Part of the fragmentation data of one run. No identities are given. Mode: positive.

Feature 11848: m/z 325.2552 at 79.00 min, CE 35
269.2219[100];307.2482[32];268.1758[27];247.2488[12];213.0860[4];109.1226[3];171.0977[3];267.1509[3];297.0035[3];95.0961[3];181.1856[3];225.2656[2];279.2071[2];157.0421[2];209.0630[2];169.1604[2];249.2829[2]

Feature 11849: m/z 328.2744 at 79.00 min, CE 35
310.2783[100];250.2036[8];282.3102[5];142.9963[4];311.1257[4];300.2624[4];129.0566[3];227.1739[3];131.0123[2];228.1013[2];240.2769[2]

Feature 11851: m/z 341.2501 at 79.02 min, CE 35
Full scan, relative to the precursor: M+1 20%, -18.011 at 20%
323.2622[100];135.0391[4];121.0168[4];217.2202[3];109.0671[3];305.2790[2];149.0304[2];161.1308[2]

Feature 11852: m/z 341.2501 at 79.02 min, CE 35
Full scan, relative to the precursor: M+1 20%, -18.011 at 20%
325.2947[100];324.2554[11];307.3535[4]

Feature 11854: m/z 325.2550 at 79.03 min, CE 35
269.2238[100];307.2303[36];268.1534[25];247.2928[11];109.0181[4];94.9262[4];171.0259[3];296.8369[3];143.0427[3];213.1387[3];283.2571[3];185.2184[3];157.0144[2]

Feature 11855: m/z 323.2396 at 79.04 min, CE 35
305.2101[100];247.2061[22];277.2822[18];287.2745[17];183.1309[14];134.9852[14];267.2677[14];235.1196[13];308.2928[13];295.2305[12];194.9737[12];197.1176[12];268.1230[11];121.0279[10];167.0831[9];106.9924[9];265.1854[9];153.1245[9]

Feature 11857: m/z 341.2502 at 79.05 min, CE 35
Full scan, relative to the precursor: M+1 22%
323.2357[100];247.3021[7];121.0306[3];161.0561[2];135.0472[2];305.2142[2];109.0234[2]

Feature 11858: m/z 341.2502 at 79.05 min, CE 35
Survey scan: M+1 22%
325.3166[100];307.3789[4]

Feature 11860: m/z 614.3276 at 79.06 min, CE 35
595.8360[100];596.5547[57];586.7858[30];573.9238[28];580.5809[22];544.8817[21];597.5456[18];554.7932[17];550.4980[14];565.9798[14];509.2640[13];497.4919[13];552.6212[13];535.7296[12];384.7627[12];605.6562[12];584.3365[12];604.9624[12]

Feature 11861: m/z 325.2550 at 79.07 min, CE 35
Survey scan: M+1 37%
269.1388[100];307.1916[32];268.1956[29];247.3105[12];171.1915[5];123.0972[4];213.0680[4];267.3370[3];181.0435[3];156.9734[3];289.2312[3];185.0737[3];255.2928[3];169.1068[3];154.9809[2];297.3417[2];135.1357[2];109.1410[2]

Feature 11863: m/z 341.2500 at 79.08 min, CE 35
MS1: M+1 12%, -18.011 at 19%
325.2711[100];324.2416[11];307.3489[4]

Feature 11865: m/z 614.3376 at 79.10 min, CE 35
596.4966[100];595.6205[71];572.5975[34];295.3204[26];566.9805[26];454.2542[24];481.5257[21];576.2602[20];521.5302[19];367.0991[19];498.2889[19];524.5465[19];511.7384[18];582.0610[16];466.1774[15];513.1531[14];583.8233[12];331.3025[11]

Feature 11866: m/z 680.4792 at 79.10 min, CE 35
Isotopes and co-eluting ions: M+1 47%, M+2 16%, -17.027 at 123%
663.5082[100];662.5678[73];658.9406[51];672.5497[49];607.6072[42];645.2209[37];581.4431[32];635.7573[29];558.8118[28];551.4572[27];621.3433[25];379.4653[23];664.3301[23];674.8646[19];448.4213[19];354.2844[17];608.7159[17];625.4583[17]

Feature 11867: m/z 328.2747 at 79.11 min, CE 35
310.3085[100];214.1504[6];292.3031[6];282.2787[5];250.3117[4];319.2111[4];228.2730[4];111.1294[4];311.3514[4];153.0732[3];306.1091[3];300.1971[3];198.2003[3];157.1303[2];158.0662[2];213.1243[2];128.9427[2];293.1138[2]

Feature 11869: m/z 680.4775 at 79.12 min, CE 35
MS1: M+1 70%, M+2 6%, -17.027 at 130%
662.6360[100];667.8978[81];619.5030[81];672.7335[78];313.2751[68];671.7845[68];427.7540[67];528.9599[57];661.6186[55];465.2960[52];622.3378[47];649.3745[45];634.7338[42];626.6140[38];523.3350[36];427.0885[34];493.8212[32];643.1607[31]

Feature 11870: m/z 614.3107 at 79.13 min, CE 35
596.3837[100];595.5214[74];591.4152[32];556.3156[30];570.5318[27];571.7374[24];578.1210[24];572.7413[22];567.9135[21];395.2554[21];364.0624[19];469.4641[17];597.3102[17];334.2873[17];553.2766[15];439.6967[15];442.0488[15];433.7236[15]

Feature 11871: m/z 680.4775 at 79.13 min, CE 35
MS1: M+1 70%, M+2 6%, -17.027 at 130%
663.0731[100];657.9868[69];663.6873[65];645.2809[64];635.1710[63];646.4441[47];672.0059[34];509.4395[30];429.5132[29];631.7713[27];653.9777[27];607.7287[27];664.5497[26];463.5065[26];671.3470[26];619.1646[23];469.4638[22];479.6666[22]

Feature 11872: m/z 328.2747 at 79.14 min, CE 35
310.2803[100];309.3312[18];282.2455[10];227.2377[6];292.2570[6];111.0914[6];250.2679[6];128.9966[5];286.8929[5];249.2646[5];311.2616[5];251.7648[5];228.1271[4];214.1462[4];143.1794[4];156.0831[3];129.8861[3];268.2512[3]

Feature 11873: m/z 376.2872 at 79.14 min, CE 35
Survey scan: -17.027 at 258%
359.1791[100];357.9904[85];341.3461[47];333.1057[40];334.7895[28];330.3030[19];313.2023[15];348.3183[14];188.7887[13];149.0333[10];248.1003[9];309.2076[9];330.9381[8];272.1371[8];317.3588[7];361.9508[6];247.1229[6];152.9641[5]

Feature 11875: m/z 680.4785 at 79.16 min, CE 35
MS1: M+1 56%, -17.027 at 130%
662.0795[100];662.9151[60];643.9186[55];670.9653[23];652.0761[21];585.2889[13];483.2006[13];261.1987[12];552.4028[11];639.1225[11];471.5195[11];500.3013[10];563.3473[10];657.6004[9];475.4660[9];642.0349[9];448.4125[9];634.5544[8]

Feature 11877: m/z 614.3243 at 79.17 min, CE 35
595.5166[100];596.3212[91];443.4824[52];567.6678[45];578.2281[41];468.2244[39];490.7751[33];573.2169[28];590.7532[24];597.2626[24];554.7735[22];552.2693[20];442.3561[19];439.2952[17];559.7631[16];553.5757[16];499.4155[15];177.9544[14]

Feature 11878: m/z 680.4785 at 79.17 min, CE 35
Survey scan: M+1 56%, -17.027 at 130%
663.6442[100];662.9304[80];541.9055[51];591.4153[51];672.9394[47];551.1242[38];610.1808[38];325.2915[35];666.1149[33];257.2078[32];585.3069[29];527.2285[27];620.4649[27];582.6931[25];657.5727[24];616.1232[23];572.6964[21];535.4477[19]

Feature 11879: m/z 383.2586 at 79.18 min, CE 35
365.3227[100];364.3452[16];341.9557[6];325.2713[5];374.4236[5];327.2151[4];347.2807[4];337.1750[3];359.7632[3];328.3477[3];312.6687[2];269.1321[2];311.3619[2]

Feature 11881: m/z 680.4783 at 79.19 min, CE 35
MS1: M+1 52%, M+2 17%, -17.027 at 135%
661.6971[100];662.4382[35];620.7524[20];671.0563[19];543.5832[17];478.0621[17];606.2722[16];456.2490[14];594.4623[12];569.6699[12];571.9491[11];608.2183[11];644.0026[11];407.4004[10];568.4230[10];406.4848[9];667.0162[9];352.2657[8]

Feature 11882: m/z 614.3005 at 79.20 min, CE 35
596.1411[100];567.8965[63];595.5280[47];367.3676[25];279.2217[21];297.3443[18];586.3712[18];366.6973[18];243.2945[16];410.3932[15];597.5638[15];483.4560[14];416.0331[14];499.3981[14];577.6945[14];320.1909[13];436.5286[12];333.0744[12]

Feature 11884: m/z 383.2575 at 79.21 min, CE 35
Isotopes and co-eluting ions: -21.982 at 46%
365.3741[100];327.2170[25];341.8849[19];325.3234[6];309.1144[5];363.0738[3];283.1844[3];337.2986[3];295.1422[3];249.1145[3];255.1923[2];268.8187[2]

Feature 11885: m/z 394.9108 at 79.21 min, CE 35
377.2984[100];375.9735[17];337.2844[9];332.9820[9];335.1058[7];341.2406[6];349.1638[5];307.2552[5];371.7201[5];310.0377[5];319.3149[5];336.3571[5];311.2358[4];351.0897[4];222.1848[4];223.2515[4];239.0494[4];251.2203[4]

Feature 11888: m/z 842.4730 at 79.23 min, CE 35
824.7776[100];489.3170[68];823.1270[65];445.3165[48];782.5262[36];498.1035[28];809.9422[21];241.2316[20];798.1905[17];806.4848[16];373.1984[15];768.3979[15];805.7131[14];505.0815[14];557.8731[13];823.7474[13];635.6265[12];785.9393[12]

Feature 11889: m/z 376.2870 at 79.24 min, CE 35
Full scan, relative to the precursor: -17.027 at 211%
341.2962[100];358.2796[70];359.0764[57];348.3133[18];334.8473[16];324.2868[16];357.3068[14];330.1839[12];313.2117[12];327.4054[11];333.0578[11];259.9196[10];289.1196[10];317.7724[9];367.0548[9];319.2865[7];332.3061[7];316.7091[7]

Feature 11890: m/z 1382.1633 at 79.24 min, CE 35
1372.4631[100];1316.1277[50];825.3630[32];1341.1907[25];1292.7106[8]

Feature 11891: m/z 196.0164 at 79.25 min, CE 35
154.8307[100];137.9861[77];177.0596[15];178.1548[11];139.0828[10];151.8895[6];151.0249[5];134.8734[4];149.1483[4];120.9957[4];133.9959[3];132.9621[3];119.0565[3];179.0983[3];150.1295[3];173.0389[3];113.9566[2];107.1177[2]

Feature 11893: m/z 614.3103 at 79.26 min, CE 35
595.6080[100];596.5313[97];578.6453[37];569.4199[26];586.4137[22];582.3967[19];365.3897[17];539.1898[16];573.0031[13];268.9811[12];597.2833[11];393.2189[11];587.2401[11];379.7058[10];570.5401[10];336.9979[10];395.2767[10];332.8235[10]

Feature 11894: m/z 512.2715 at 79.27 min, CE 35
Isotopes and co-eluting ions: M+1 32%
494.4019[100];238.2847[30];484.4236[26];451.3426[24];365.1703[17];218.2723[14];469.1763[13];471.1233[13];475.5682[12];198.8060[12];395.2548[11];284.3365[11];393.9375[10];504.3334[10];476.3193[10];452.1981[10];390.3112[10];343.1255[9]

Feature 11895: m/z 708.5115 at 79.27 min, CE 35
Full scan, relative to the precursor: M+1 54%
663.4212[100];607.3855[23];689.4168[8];662.4603[6];690.1989[5];505.0317[4];695.9562[4];690.9608[3];553.0005[3];700.7099[2];601.4929[2];634.3871[2];551.4177[2]

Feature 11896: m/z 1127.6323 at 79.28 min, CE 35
1109.4901[100];875.6813[61];1083.7190[34];861.3324[30];1069.9855[28];1108.0925[20];952.3275[18];907.5530[17];1106.1713[15];1047.7349[6]

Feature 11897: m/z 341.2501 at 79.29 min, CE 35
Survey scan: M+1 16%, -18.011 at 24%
324.2578[100];323.2710[81];135.0280[5];109.0143[4];248.2626[4];161.1212[4];121.1158[3];306.3445[3];305.3655[3];189.1397[3];231.1322[3];333.1964[3];217.0041[2];147.0161[2];169.1469[2]

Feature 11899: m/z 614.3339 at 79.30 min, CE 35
596.3784[100];595.4482[85];420.7108[71];578.0464[47];409.3326[42];597.1819[42];567.8544[34];441.1487[31];286.2557[27];323.0525[24];560.1082[23];568.4644[20];527.3544[18];365.2257[17];581.4723[17];509.1295[17];341.3444[17];554.9113[17]

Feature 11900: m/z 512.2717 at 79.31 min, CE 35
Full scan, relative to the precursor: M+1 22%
493.7910[100];494.4075[86];495.2026[50];489.5789[42];348.2059[36];394.1664[31];459.3523[30];425.2914[28];412.7788[27];354.7426[27];476.3785[27];491.3022[27];477.2673[26];386.0388[25];284.1236[23];421.1265[22];466.4465[22];497.0895[21]

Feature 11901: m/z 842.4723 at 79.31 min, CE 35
825.1713[100];824.3207[94];533.3638[75];445.3046[71];577.0793[52];644.0642[38];752.7389[33];823.1318[30];819.5791[29];489.4622[28];401.3970[24];722.5545[23];666.2465[23];797.7157[21];806.4319[19];759.4987[18];588.1263[17];772.9666[16]

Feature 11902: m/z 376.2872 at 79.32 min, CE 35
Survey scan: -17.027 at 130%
341.3234[100];359.1522[79];334.9435[32];326.8938[24];356.7667[23];340.6514[21];306.7485[20];331.6644[15];329.9355[13];148.9707[12];368.8298[10];320.3654[10];367.2287[10];360.9149[9];355.3976[9];261.0048[9];163.1689[8];261.9627[8]

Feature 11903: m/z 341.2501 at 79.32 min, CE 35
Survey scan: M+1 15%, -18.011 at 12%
324.2902[100];323.2824[72];247.2991[5];135.1496[4];248.2469[4];121.0997[4];306.3069[3];108.9847[3];163.1673[3];172.9722[2];149.0357[2];147.0395[2];106.9696[2];203.1359[2]

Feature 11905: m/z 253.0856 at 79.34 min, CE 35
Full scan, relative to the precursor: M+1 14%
150.9966[100];238.0342[20];128.9852[19];225.0255[18];235.0306[14];197.0164[8];216.9060[6];152.0755[5];132.8960[4];239.1133[4];155.1668[4];122.9695[4];153.1426[3];233.9202[3];195.0530[3];178.9780[3];193.0298[3];243.2086[3]

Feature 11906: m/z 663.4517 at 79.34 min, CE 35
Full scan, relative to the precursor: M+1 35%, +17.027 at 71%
607.3640[100];551.4520[47];495.3401[7];550.8022[4]

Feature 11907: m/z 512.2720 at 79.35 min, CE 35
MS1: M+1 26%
494.4222[100];493.6739[42];466.2888[41];476.3598[38];470.9031[35];453.1725[33];503.3996[32];467.4195[27];495.4114[24];438.1970[22];367.1624[22];412.3710[21];413.2152[20];354.4231[19];417.4199[19];388.1770[19];258.2532[17];472.3581[17]

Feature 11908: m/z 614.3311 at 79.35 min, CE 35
595.6681[100];573.1198[91];596.5396[63];597.1941[39];567.8197[38];568.9199[21];355.1373[21];472.2807[21];312.1296[20];578.3886[20];486.0747[18];582.8272[18];391.8518[18];591.7445[17];587.1390[16];219.1698[15];590.9689[15];460.8506[15]

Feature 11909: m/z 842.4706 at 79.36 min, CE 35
401.3477[100];782.5344[92];824.2540[85];825.0057[78];489.4603[69];533.3347[62];567.5237[57];577.2577[46];445.4707[42];806.5621[32];815.1688[31];683.3891[26];774.6592[26];827.2070[25];825.6419[24];696.2548[20];641.7968[18];668.4691[17]

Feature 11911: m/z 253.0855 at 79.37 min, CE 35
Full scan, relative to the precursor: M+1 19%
150.9447[100];238.1667[18];224.9937[11];235.2391[9];129.0175[8];151.9200[7];197.1558[6];185.0810[6];211.1125[5];167.1474[5];169.0726[5];217.2411[4];122.9631[4];207.1702[4];179.1982[4];195.0326[3];125.0213[2];176.9076[2]

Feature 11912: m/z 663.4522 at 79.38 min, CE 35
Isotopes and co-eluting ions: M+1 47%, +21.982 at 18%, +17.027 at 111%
607.3343[100];551.3637[48];495.4230[8];645.4304[3]

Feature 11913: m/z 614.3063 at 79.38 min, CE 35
596.3427[100];595.3595[94];604.5461[50];567.9904[43];444.4290[37];371.2352[35];550.4304[33];605.2170[30];532.9884[28];312.0146[27];216.8967[27];466.5254[27];576.6093[26];449.0795[24];472.1292[24];334.3259[24];185.0904[23];359.1028[23]

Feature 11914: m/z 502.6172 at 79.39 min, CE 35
484.4011[100];485.3620[59];456.2979[39];470.9557[32];439.1065[31];294.1737[22];358.9658[20];421.1053[18];475.3890[18];418.6905[18];465.1425[17];442.8100[14];180.9764[13];223.1154[13];461.1762[10];459.4956[9];466.9613[8];427.0616[8]

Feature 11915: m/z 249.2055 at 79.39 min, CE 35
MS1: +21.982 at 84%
172.9671[100];231.0327[32];114.9711[26];208.0176[13];116.8496[12];175.0502[9];94.9378[6];165.0524[5];101.0882[5];123.0184[4];132.9759[4];235.2919[3];203.1414[3];189.1795[3];205.0515[3];221.1945[3];191.0571[3];237.8470[3]

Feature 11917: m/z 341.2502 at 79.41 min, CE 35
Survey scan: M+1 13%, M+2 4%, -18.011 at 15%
323.3353[100];121.0319[4];135.0407[4];147.0078[3];305.3141[3];149.0752[2];161.0763[2];109.1086[2]

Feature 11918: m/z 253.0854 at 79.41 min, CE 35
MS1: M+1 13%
151.0721[100];235.2672[22];225.1831[19];238.0587[16];152.0403[10];196.9986[8];129.0478[8];217.2375[5];211.1767[4];195.1436[4];169.0164[4];183.1051[4];185.1808[4];179.1010[4];176.9643[3];191.0145[3];193.0830[3];175.0523[3]

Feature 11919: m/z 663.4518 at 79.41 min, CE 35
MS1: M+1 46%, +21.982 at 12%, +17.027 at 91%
607.3440[100];551.4023[51];495.3423[8]

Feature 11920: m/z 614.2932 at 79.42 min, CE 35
595.6507[100];596.5251[46];567.9768[29];574.0544[28];554.1226[21];576.8220[20];553.1173[18];405.3558[15];583.7491[15];211.1558[14];578.0754[14];612.0079[14];365.4222[13];493.7419[13];590.6049[13];548.8217[11];423.3528[11];347.0750[11]

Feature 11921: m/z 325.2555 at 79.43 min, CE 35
269.2306[100];307.2128[33];268.1392[27];247.2470[14];267.3058[5];171.1102[4];95.0114[4];212.1653[3];185.1449[3];289.2864[3];225.1122[3];157.0667[3];143.0266[2];283.1658[2];279.2857[2];297.2908[2];237.1346[2];169.0503[2]

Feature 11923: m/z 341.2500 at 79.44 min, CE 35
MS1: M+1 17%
323.2470[100];247.2953[6];135.1526[3];120.9988[3];160.9643[3]

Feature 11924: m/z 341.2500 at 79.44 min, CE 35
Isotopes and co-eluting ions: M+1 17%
325.2087[100];307.3616[3];247.2843[2]

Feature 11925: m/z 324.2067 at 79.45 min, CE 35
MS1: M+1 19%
268.1551[100];212.0711[3]

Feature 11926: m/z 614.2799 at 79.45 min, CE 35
595.5791[100];596.4396[51];568.3027[31];597.2770[16];483.1791[14];577.1852[14];513.5788[14];351.3943[11];605.5666[11];448.1705[10];426.3493[10];395.6534[8];582.7616[8];526.4476[7];223.0558[7];579.6915[7];397.4366[7];455.4934[7]

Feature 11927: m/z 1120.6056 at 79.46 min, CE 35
1098.1621[100];1117.4805[75];968.8240[71];1110.0402[70];679.7029[60];1101.6216[50];929.0979[47];1083.8130[44];496.0610[39];1008.5470[34];504.2295[33];884.9368[29];865.8464[27];1081.9722[25];1039.9999[24];1026.1011[21];1103.1887[21];1115.5193[16]

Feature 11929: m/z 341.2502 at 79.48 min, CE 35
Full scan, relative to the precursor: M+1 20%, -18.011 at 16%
323.2556[100];135.1059[4];149.1722[3];305.2981[3];217.0527[2];121.0490[2];231.1606[2];245.1993[2];160.9768[2]

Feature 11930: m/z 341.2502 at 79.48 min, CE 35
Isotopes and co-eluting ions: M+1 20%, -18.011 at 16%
325.3065[100];307.3209[4]

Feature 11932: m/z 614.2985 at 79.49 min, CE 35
595.3574[100];567.4917[86];539.3098[84];568.2680[81];574.2624[80];361.7684[50];596.1375[47];592.6464[47];596.9492[38];422.3552[36];423.3139[33];577.6818[32];582.4548[31];564.1838[30];587.2610[29];558.6140[28];399.2920[28];570.0386[26]

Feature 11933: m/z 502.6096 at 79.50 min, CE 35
485.3133[100];484.2346[98];482.5768[36];461.3645[31];456.2156[29];389.1142[29];493.7545[26];467.4496[24];457.1900[23];357.2419[22];421.2283[20];412.4417[19];407.1795[18];472.2189[16];439.3736[15];475.4921[14];426.7419[14];440.3081[13]

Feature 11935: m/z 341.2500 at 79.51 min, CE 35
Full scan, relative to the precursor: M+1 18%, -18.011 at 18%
325.3633[100];324.2656[9]

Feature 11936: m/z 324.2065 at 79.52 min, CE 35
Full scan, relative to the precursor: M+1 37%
268.1773[100];212.1749[3]

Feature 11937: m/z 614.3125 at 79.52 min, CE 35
595.4195[100];596.2545[74];568.2014[29];578.0867[26];447.4030[25];553.7001[25];555.0938[22];427.3231[22];408.3461[22];369.4340[20];483.3309[20];518.5718[19];593.0970[19];597.3802[17];582.1731[17];560.4781[16];313.8869[15];605.3697[15]

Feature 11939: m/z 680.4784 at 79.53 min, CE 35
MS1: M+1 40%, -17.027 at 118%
663.6232[100];649.0979[32];642.9200[19];640.3572[19];566.9088[17];577.4140[12];662.2577[12];475.5474[12];379.2755[12];645.4568[11];549.0858[11];619.6787[11];574.6092[10];540.8388[10];673.5576[9];530.6866[9];612.7327[9];472.3455[8]

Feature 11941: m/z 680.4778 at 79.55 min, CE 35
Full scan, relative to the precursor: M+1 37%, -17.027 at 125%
661.9758[100];662.6207[43];621.4039[37];581.4750[35];320.3929[25];654.9023[23];644.3890[22];355.2747[21];663.2471[20];589.8121[20];633.9741[19];539.3750[18];635.5939[16];571.7053[15];546.2073[15];550.6564[15];652.5862[14];636.6192[12]

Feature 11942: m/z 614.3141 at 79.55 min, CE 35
595.6801[100];596.5256[61];578.6674[61];582.3747[54];567.7471[50];581.3401[45];395.2900[44];598.9155[42];590.9296[42];577.9586[40];600.7769[37];573.1528[27];569.0565[27];509.2706[23];299.0988[23];597.5097[19];335.0402[17];557.6667[17]

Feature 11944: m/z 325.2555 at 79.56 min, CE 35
269.2699[100];307.3283[35];247.2848[13];183.0978[4];213.2099[4];267.2517[4];142.9468[3];170.9877[3];169.0211[3];95.0881[3];135.0589[3];123.0093[2];156.9577[2];109.0894[2];225.0388[2]

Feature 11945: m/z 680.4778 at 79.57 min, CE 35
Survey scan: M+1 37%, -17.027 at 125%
663.5105[100];635.4646[63];672.1504[38];645.5295[28];625.8575[27];619.1570[23];676.9376[23];537.1684[21];433.4125[19];622.8612[19];517.5421[19];639.1264[18];509.3400[18];292.9747[17];467.5322[16];662.4309[16];324.7897[16];551.6667[15]

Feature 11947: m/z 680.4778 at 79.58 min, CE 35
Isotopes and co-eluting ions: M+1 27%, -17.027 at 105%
662.2799[100];661.4630[79];420.2749[69];546.1242[63];634.3360[63];520.3746[57];671.0336[56];649.9180[54];451.9130[50];566.8767[45];568.6985[45];331.3270[37];656.4164[37];240.2832[28];479.1646[27];639.1994[27];617.9081[26];413.2519[24]

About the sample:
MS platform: LTQ-FT (Thermo Fisher Scientific)
Sample: blank or medium control
Study: LC-MS analysis of parsley
Repository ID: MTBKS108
